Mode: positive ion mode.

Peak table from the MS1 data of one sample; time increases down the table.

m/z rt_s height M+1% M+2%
582.584 985 4.2e1 - -
590.568 985 3.9e1 - -
512.517 985 3.5e1 - -
536.522 985 3.5e1 - -
630.603 985 3.1e1 - -
593.581 985 2.7e1 - -
453.792 985 2.2e1 - -
625.208 985 1.5e1 - -
562.533 985 3.9e1 - -
632.606 985 3.5e1 - -
655.602 985 1.0e1 - -
618.598 986 4.5e1 - -
534.510 986 3.1e1 - -
616.586 986 3.0e1 - -
551.545 986 2.9e1 - -
567.578 986 2.6e1 - -
577.541 986 2.0e1 - -
136.021 986 1.4e1 - -
171.155 986 1.4e1 - -
614.177 986 1.1e1 - -
101.014 986 9.1e0 - -
143.965 986 3.2e1 - -
619.610 986 1.6e1 - -
185.122 986 1.0e1 - -
510.504 987 2.6e1 - -
186.988 987 2.0e1 - -
391.296 987 1.8e1 - -
102.096 987 1.3e1 - -
728.709 987 1.2e1 - -
504.453 987 1.2e1 - -
100.013 987 9.1e0 - -
582.600 987 4.4e1 54 -
550.537 987 3.9e1 - -
605.571 987 2.2e1 - -
102.076 987 1.4e1 - -
654.649 987 1.3e1 - -
578.573 988 4.7e1 49 -
576.545 988 3.4e1 - -
616.595 988 2.6e1 - -
672.655 988 2.6e1 - -
593.572 988 2.5e1 - -
928.270 988 1.3e1 - -
551.524 988 2.6e1 - -
498.509 988 2.2e1 - -
506.476 988 1.6e1 - -
632.615 989 3.5e1 - -
510.495 989 2.2e1 - -
689.684 989 1.9e1 - -
229.151 989 1.4e1 - -
500.518 989 1.1e1 - -
527.433 989 1.0e1 - -
635.535 989 7.1e0 - -
706.538 989 6.6e0 - -
566.569 989 4.2e1 - -
638.661 989 2.7e1 - -
539.540 989 2.1e1 - -
544.496 989 1.7e1 - -
594.593 990 4.8e1 - -
590.566 990 4.3e1 - -
636.649 990 3.5e1 - -
619.599 990 2.0e1 - -
243.894 990 1.8e1 - -
494.815 990 1.1e1 - -
606.598 990 4.8e1 60 -
545.487 990 1.2e1 - -
478.451 990 1.0e1 - -
505.445 990 9.1e0 - -
707.505 990 6.1e0 - -
524.520 991 4.3e1 - -
547.494 991 2.1e1 - -
927.239 991 9.1e0 - -
273.177 991 3.1e1 - -
595.601 991 3.0e1 - -
710.647 991 1.3e1 - -
728.732 991 1.1e1 - -
313.230 991 7.1e0 - -
746.781 991 6.1e0 - -
622.625 992 4.1e1 - -
618.597 992 3.9e1 - -
650.659 992 3.5e1 - -
184.986 992 2.9e1 - -
630.592 992 2.6e1 - -
526.528 992 2.5e1 - -
649.650 992 2.2e1 - -
413.281 992 2.1e1 - -
686.655 992 1.3e1 - -
129.990 992 1.2e1 - -
568.577 992 3.9e1 - -
656.602 992 2.1e1 - -
573.520 992 1.9e1 - -
687.649 992 1.9e1 - -
170.103 992 1.8e1 - -
558.495 992 1.2e1 - -
500.530 992 8.1e0 - -
609.604 993 2.5e1 - -
706.732 993 1.3e1 - -
626.182 993 8.1e0 - -
113.963 993 7.1e0 - -
536.517 993 2.6e1 - -
730.736 993 1.1e1 - -
